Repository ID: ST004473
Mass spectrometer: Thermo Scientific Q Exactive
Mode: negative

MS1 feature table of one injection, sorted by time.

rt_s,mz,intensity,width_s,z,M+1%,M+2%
832,208.935,4.6e4,88,-,-,-
836,229.093,3.2e5,12,-,-,-
836,96.977,1.8e5,46,-,-,-
836,375.131,6.5e4,13,-,-,-
836,320.048,5.1e4,49,-,-,-
838,352.146,2.7e5,12,-,-,-
838,415.142,2.1e5,10,-,-,-
838,435.152,1.4e5,13,-,-,-
838,412.167,1.4e5,12,-,-,-
838,458.192,1.1e5,12,-,-,-
838,335.139,1.1e5,12,-,-,-
838,389.126,8.9e4,12,-,-,-
838,472.207,5.2e4,12,-,-,-
838,471.085,4.9e4,10,-,-,-
838,495.173,4.8e4,10,-,-,-
838,251.076,4.2e4,13,-,-,-
838,311.097,3.9e4,12,-,-,-
838,291.122,3.6e4,10,-,-,-
838,418.149,3.4e4,9,-,-,-
839,94.951,8.5e4,7,-,-,-
844,130.040,4.2e4,12,-,-,-
845,94.951,9.5e4,10,-,-,-
845,140.964,8.2e4,9,-,-,-
848,174.955,8.7e4,119,-,-,-
848,121.014,6.2e4,38,-,-,-
849,95.010,1.0e5,15,-,-,-
849,141.070,8.5e4,46,-,-,-
849,130.135,4.8e4,40,-,-,-
854,156.998,9.6e4,47,-,-,-
860,95.010,1.0e5,16,-,-,-
863,94.951,8.4e4,35,-,-,-
864,130.041,3.3e4,32,-,-,-
866,313.172,1.7e5,15,-,-,-
866,156.998,9.1e4,6,-,-,-
866,154.941,3.5e4,24,-,-,-
870,244.130,6.3e4,13,-,-,-
874,95.010,1.1e5,22,-,-,-
874,141.071,8.6e4,25,-,-,-
874,156.944,5.0e4,100,-,-,-
874,155.063,3.6e4,65,-,-,-
888,107.036,7.8e4,6,-,-,-
888,276.932,4.8e4,113,-,-,-
888,91.030,4.5e4,7,-,-,-
888,132.057,4.2e4,6,-,-,-
888,92.025,3.5e4,21,-,-,-
889,94.951,1.1e5,32,-,-,-
889,140.963,8.4e4,32,-,-,-
891,258.921,4.0e4,105,-,-,-
892,341.178,1.1e5,17,-,-,-
892,336.899,4.8e4,95,-,-,-
892,340.924,4.3e4,107,-,-,-
892,280.957,4.3e4,116,-,-,-
895,232.925,1.4e5,94,-,-,-
896,232.979,1.7e5,111,-,-,-
898,155.947,7.9e4,111,-,-,-
899,176.984,1.3e5,123,-,-,-
899,116.035,4.2e4,7,-,-,-
902,156.999,9.5e4,35,-,-,-
902,144.975,7.2e4,116,-,-,-
902,198.954,7.1e4,131,-,-,-
903,121.014,6.7e4,7,-,-,-
903,178.984,3.5e4,107,-,-,-
903,313.172,1.3e5,24,-,-,-
903,140.964,8.1e4,10,-,-,-
904,196.994,2.4e5,118,-,-,-
905,181.009,3.2e5,160,-,-,-
905,173.957,1.4e5,109,-,-,-
905,156.998,9.1e4,6,-,-,-
905,194.940,4.5e4,108,-,-,-
907,116.035,4.7e4,3,-,-,-
907,130.135,3.6e4,19,-,-,-
908,201.020,3.5e4,117,-,-,-
909,100.986,1.2e5,139,-,-,-
909,116.035,5.0e4,3,-,-,-
910,94.951,1.1e5,17,-,-,-
910,134.973,6.6e4,107,-,-,-
911,95.010,1.1e5,20,-,-,-
911,141.071,8.8e4,13,-,-,-
913,120.020,7.2e4,207,-,-,-
913,254.961,5.1e4,111,-,-,-
915,94.951,7.9e4,8,-,-,-
915,96.985,6.0e4,151,-,-,-
915,188.939,1.1e5,111,-,-,-
915,156.998,9.6e4,9,-,-,-
919,156.998,9.4e4,6,-,-,-
922,116.934,3.4e4,148,-,-,-
922,114.936,6.4e4,250,-,-,-
923,121.014,5.8e4,11,-,-,-
925,94.951,9.1e4,4,-,-,-
925,141.071,8.6e4,5,-,-,-
925,130.041,3.4e4,11,-,-,-
927,123.989,4.4e4,55,-,-,-
929,310.935,3.6e4,108,-,-,-
929,76.970,4.1e5,6,-,-,-
930,121.014,5.8e4,14,-,-,-
931,156.998,9.1e4,3,-,-,-
931,101.981,8.0e4,47,-,-,-
932,162.960,2.0e5,113,-,-,-
932,94.951,9.3e4,11,-,-,-
932,328.985,3.7e4,114,-,-,-
936,286.974,6.0e4,110,-,-,-
936,228.932,1.2e5,108,-,-,-
936,145.971,5.5e4,47,-,-,-
936,294.904,4.0e4,109,-,-,-
937,207.945,3.8e4,42,-,-,-
938,270.943,9.8e4,110,-,-,-
939,156.998,8.9e4,4,-,-,-
941,204.971,2.3e5,117,-,-,-
941,143.991,1.6e5,48,-,-,-
941,141.071,8.4e4,21,-,-,-
942,246.981,1.2e5,114,-,-,-
943,130.135,3.4e4,14,-,-,-
946,141.070,9.5e4,28,-,-,-
947,223.020,1.3e5,162,-,-,-
947,121.014,4.6e4,6,-,-,-
948,140.963,9.7e4,33,-,-,-
949,77.015,1.2e5,31,-,-,-
949,140.964,8.4e4,5,-,-,-
949,94.951,7.0e4,5,-,-,-
949,121.014,4.7e4,3,-,-,-
951,116.035,6.1e4,20,-,-,-
951,96.939,4.2e4,4,-,-,-
953,121.014,5.1e4,4,-,-,-
954,282.958,9.0e4,23,-,-,-
955,313.931,1.1e5,57,-,-,-
955,278.932,6.1e4,17,-,-,-
955,247.990,4.1e4,17,-,-,-
956,96.976,1.1e5,132,-,-,-
956,260.976,1.0e5,29,-,-,-
956,237.950,7.4e4,13,-,-,-
956,240.947,3.4e4,20,-,-,-
958,200.955,5.8e4,27,-,-,-
959,95.011,5.1e4,5,-,-,-
960,141.071,5.2e4,5,-,-,-
961,260.892,4.6e4,28,-,-,-
961,121.014,4.3e4,4,-,-,-
961,122.025,4.0e4,4,-,-,-
961,256.950,3.8e4,53,-,-,-
962,98.972,1.0e5,36,-,-,-
962,97.000,9.4e4,5,-,-,-
962,223.138,3.3e4,17,-,-,-
962,161.914,7.0e4,22,-,-,-
963,133.014,1.0e5,66,-,-,-
964,191.020,4.0e5,51,-,-,-
964,181.947,7.6e4,54,-,-,-
964,130.134,4.2e4,37,-,-,-
964,97.000,1.8e5,7,-,-,-
964,147.030,3.6e4,76,-,-,-
965,121.014,4.8e4,3,-,-,-
966,222.135,3.7e5,18,-,-,-
966,238.910,4.4e4,49,-,-,-
967,96.939,2.0e5,5,-,-,-
967,77.015,1.4e5,28,-,-,-
968,95.010,7.2e4,4,-,-,-
968,78.981,6.7e4,4,-,-,-
970,298.932,7.3e4,53,-,-,-
970,141.070,6.6e4,21,-,-,-
970,122.025,3.6e4,7,-,-,-
971,130.040,4.0e4,10,-,-,-
972,78.937,7.9e4,3,-,-,-
972,88.988,7.3e4,54,-,-,-
972,116.035,5.6e4,52,-,-,-
973,196.902,5.1e4,9,-,-,-
973,396.854,5.1e4,45,-,-,-
973,254.959,4.5e4,46,-,-,-
973,198.918,1.1e5,45,-,-,-
974,156.998,9.9e4,35,-,-,-
975,158.925,4.9e4,40,-,-,-
976,96.939,2.5e5,15,-,-,-
976,140.963,6.2e4,37,-,-,-
977,80.963,5.0e4,58,-,-,-
978,178.884,1.3e5,39,-,-,-
978,334.880,9.2e4,35,-,-,-
978,194.937,6.9e4,37,-,-,-
978,294.906,5.0e4,48,-,-,-
978,434.864,4.3e4,38,-,-,-
979,99.009,4.9e4,105,-,-,-
980,336.888,1.2e5,43,-,-,-
980,292.924,9.9e4,37,-,-,-
980,95.010,8.9e4,15,-,-,-
980,78.981,8.8e4,15,-,-,-
980,155.063,3.7e4,34,-,-,-
980,94.952,3.3e4,3,-,-,-
980,412.882,6.6e4,29,-,-,-
980,454.839,4.3e4,38,-,-,-
980,122.025,3.7e4,5,-,-,-
981,159.965,1.4e5,45,-,-,-
981,156.998,1.1e5,11,-,-,-
983,176.936,3.5e5,41,-,-,-
983,356.862,8.4e4,40,-,-,-
983,314.906,1.5e5,45,-,-,-
983,122.025,4.1e4,11,-,-,-
984,136.892,8.5e4,2,-,-,-
984,97.000,7.0e4,6,-,-,-
984,98.956,5.4e4,36,-,-,-
984,77.015,1.4e5,31,-,-,-
984,96.985,5.8e4,13,-,-,-
986,197.895,1.2e5,40,-,-,-
987,274.872,3.2e5,38,-,-,-
987,236.903,1.9e5,37,-,-,-
987,246.950,3.3e4,43,-,-,-
988,96.939,2.5e5,3,-,-,-
988,78.936,8.7e4,35,-,-,-
988,174.937,7.5e4,30,-,-,-
988,100.004,5.5e4,314,-,-,-
988,156.936,4.6e4,38,-,-,-
988,272.924,3.9e4,39,-,-,-
988,332.891,3.7e4,32,-,-,-
989,98.974,1.4e5,58,-,-,-
989,78.982,6.5e4,16,-,-,-
990,97.000,1.9e5,5,-,-,-
990,352.850,1.0e5,36,-,-,-
990,275.872,5.2e4,39,-,-,-
990,426.890,3.6e4,31,-,-,-
990,228.119,3.5e4,234,-,-,-
991,96.939,2.5e5,5,-,-,-
991,314.880,2.4e5,35,-,-,-
991,276.895,1.0e5,46,-,-,-
991,111.009,5.2e4,54,-,-,-
991,235.913,4.5e4,39,-,-,-
991,296.870,4.3e4,32,-,-,-
991,374.847,3.9e4,27,-,-,-
993,156.998,1.3e5,26,-,-,-
993,95.976,9.0e4,39,-,-,-
994,294.881,3.6e4,27,-,-,-
994,92.975,6.9e4,119,-,-,-
994,175.946,6.5e4,41,-,-,-
994,176.944,4.7e4,42,-,-,-
994,122.025,4.4e4,19,-,-,-
994,198.893,3.4e4,37,-,-,-
995,356.898,3.5e4,32,-,-,-
995,280.910,3.4e4,41,-,-,-
995,312.891,1.5e5,34,-,-,-
995,330.902,1.4e5,34,-,-,-
995,278.950,4.4e4,39,-,-,-
996,97.000,1.8e5,7,-,-,-
998,96.939,2.4e5,7,-,-,-
999,358.887,5.4e4,33,-,-,-
999,270.889,4.9e4,19,-,-,-
1000,348.912,8.3e4,33,-,-,-
1000,196.902,6.8e4,27,-,-,-
1000,270.925,5.3e4,28,-,-,-
1000,196.910,4.5e4,48,-,-,-
1000,148.973,3.7e4,53,-,-,-
1001,200.943,5.4e4,47,-,-,-
1001,314.930,5.1e4,32,-,-,-
1001,253.924,4.6e4,36,-,-,-
1001,278.921,4.2e4,35,-,-,-
1001,91.030,3.8e4,10,-,-,-
1001,338.887,3.4e4,18,-,-,-
1003,198.983,7.6e4,44,-,-,-
1003,96.939,2.3e5,5,-,-,-
1003,94.951,1.2e5,27,-,-,-
1003,82.030,7.1e4,204,-,-,-
1003,196.904,5.9e4,26,-,-,-
1003,274.880,5.8e4,26,-,-,-
1004,273.883,1.8e5,30,1,13,-
1004,350.861,1.2e5,29,1,25,-
1004,154.940,4.9e4,32,-,-,-
1005,86.000,2.2e5,113,-,-,-
1005,192.911,1.4e5,44,-,-,-
1006,97.000,2.1e5,12,-,-,-
1006,167.983,5.5e4,59,-,-,-
1006,145.098,5.2e4,98,-,-,-
1007,168.980,3.5e4,62,-,-,-
1008,94.951,1.1e5,3,-,-,-
1008,78.937,6.2e4,3,-,-,-
1008,140.964,5.7e4,3,-,-,-
1008,157.976,3.6e4,9,-,-,-
1008,313.931,6.8e4,5,-,-,-
1009,278.001,6.9e4,5,-,-,-
1009,96.985,6.8e4,18,-,-,-
1009,157.053,6.7e4,4,-,-,-
1009,156.001,2.2e5,208,-,-,-
1009,78.981,7.0e4,17,-,-,-
1009,114.020,6.2e4,231,-,-,-
1010,146.966,3.1e5,5,-,-,-
1010,91.030,4.6e4,12,-,-,-
1011,156.927,1.6e5,4,-,-,-
1012,192.957,2.6e5,4,-,-,-
1012,77.015,1.1e5,18,-,-,-
1013,97.000,2.0e5,10,-,-,-
1013,95.010,1.2e5,5,-,-,-
1014,271.999,5.4e4,27,-,-,-
1014,428.856,3.6e4,7,-,-,-
1015,232.902,1.5e5,14,-,-,-
1015,121.014,6.0e4,55,-,-,-
1015,117.955,4.8e4,10,-,-,-
1015,95.980,4.1e5,201,-,-,-
1015,162.940,2.9e5,12,-,-,-
1015,95.010,1.2e5,5,-,-,-
1015,216.994,7.4e4,11,-,-,-
1015,161.944,6.5e4,9,-,-,-
1015,139.976,5.8e4,11,-,-,-
1015,155.063,5.2e4,23,-,-,-
1016,156.927,3.2e5,2,-,-,-
1016,97.000,1.7e5,5,-,-,-
1016,194.937,5.9e4,12,-,-,-
1017,116.960,2.5e5,12,-,-,-
1017,96.939,1.8e5,6,-,-,-
1017,94.951,1.1e5,8,-,-,-
1017,95.986,7.3e4,7,-,-,-
1017,292.828,5.5e4,7,-,-,-
1017,139.994,3.6e4,11,-,-,-
1017,330.880,1.3e5,11,-,-,-
1017,196.926,1.1e5,9,-,-,-
1017,298.861,4.4e4,8,-,-,-
1018,160.949,3.6e5,11,-,-,-
1018,270.003,1.3e5,27,-,-,-
1018,290.935,1.0e5,9,-,-,-
1018,270.935,8.0e4,10,-,-,-
1018,134.925,5.7e4,9,-,-,-
1018,210.882,3.7e4,6,-,-,-
1018,365.051,3.5e4,20,-,-,-
1018,336.836,3.5e4,6,-,-,-
1018,106.041,4.0e5,7,-,-,-
1018,294.903,3.0e5,14,-,-,-
1018,252.892,2.6e5,7,-,-,-
1018,212.957,2.4e5,8,-,-,-
1018,292.924,1.9e5,9,-,-,-
1018,230.913,1.2e5,9,-,-,-
1018,238.859,1.1e5,8,-,-,-
1018,296.882,9.9e4,7,-,-,-
1018,334.838,8.8e4,8,-,-,-
1018,107.036,7.2e4,6,-,-,-
1018,134.036,4.8e4,10,-,-,-
1018,92.025,4.8e4,6,-,-,-
1018,120.057,4.7e4,24,-,-,-
1018,150.947,4.7e4,9,-,-,-
1018,132.057,3.6e4,6,-,-,-
1018,149.047,3.6e4,5,-,-,-
1018,90.010,3.3e4,10,-,-,-
1019,140.963,2.6e5,7,-,-,-
1019,256.947,1.9e5,9,-,-,-
1019,276.854,1.2e5,6,-,-,-
1019,116.978,8.5e4,11,-,-,-
1019,358.800,3.6e4,5,-,-,-
1019,123.056,3.5e4,35,-,-,-
1020,256.966,9.5e4,8,-,-,-
1020,296.901,6.9e4,6,-,-,-
1020,143.970,5.2e4,10,-,-,-
1020,72.969,3.8e4,9,-,-,-
1020,155.065,3.7e4,6,-,-,-
1020,96.939,1.6e5,8,-,-,-
1020,94.951,1.0e5,11,-,-,-
1020,320.862,6.0e4,4,-,-,-
1020,78.936,5.7e4,8,-,-,-
1020,255.971,4.9e4,5,-,-,-
1020,254.875,4.2e4,5,-,-,-
1021,142.975,3.2e5,14,1,11,9
1021,318.864,2.3e5,6,-,-,-
1021,280.908,1.5e5,6,-,-,-
1021,342.825,8.2e4,6,-,-,-
1021,132.946,5.8e4,10,-,-,-
1021,320.844,5.1e4,5,-,-,-
1021,380.865,3.5e4,5,-,-,-
1021,314.906,2.5e5,7,-,-,-
1021,194.908,1.7e5,7,-,-,-
1021,222.885,1.2e5,6,-,-,-
1021,304.870,8.0e4,5,-,-,-
1021,358.857,7.0e4,5,-,-,-
1022,276.950,3.6e5,8,-,-,-
1022,260.880,3.4e5,5,-,-,-
1022,214.939,2.4e5,6,-,-,-
1022,216.928,2.2e5,7,-,-,-
1022,326.852,1.7e5,5,-,-,-
1022,180.952,1.4e5,7,-,-,-
1022,238.917,1.1e5,6,-,-,-
1022,362.911,1.0e5,6,-,-,-
1022,282.888,8.0e4,3,-,-,-
1022,198.963,7.8e4,6,-,-,-
1022,240.890,6.8e4,5,-,-,-
1022,272.895,5.0e4,7,-,-,-
1022,424.829,5.0e4,5,-,-,-
1022,402.846,5.0e4,2,-,-,-
1022,270.906,4.2e4,4,-,-,-
1022,159.053,4.2e4,8,-,-,-
1022,374.927,4.2e4,7,-,-,-
1022,336.894,4.1e4,5,-,-,-
1022,145.087,4.0e4,90,-,-,-
1022,124.040,3.6e4,75,-,-,-
1022,294.960,3.8e5,7,-,-,-
1022,240.973,2.1e5,9,-,-,-
1022,98.974,1.1e5,8,-,-,-
1022,288.896,9.3e4,6,-,-,-
1022,95.010,9.3e4,10,-,-,-
1022,118.951,6.5e4,9,-,-,-
1022,312.917,5.2e4,6,-,-,-
1022,206.911,5.2e4,5,-,-,-
1022,122.025,5.1e4,10,-,-,-
1022,78.981,5.1e4,10,-,-,-
1022,412.883,4.2e4,8,-,-,-
1022,266.914,4.0e4,3,-,-,-
1022,388.852,3.6e4,3,-,-,-
1022,130.135,3.6e4,8,-,-,-
1023,134.973,2.2e5,8,-,-,-
1023,342.883,1.8e5,6,-,-,-
1023,264.934,1.6e5,7,-,-,-
1023,366.844,8.6e4,3,-,-,-
1023,386.892,5.8e4,3,-,-,-
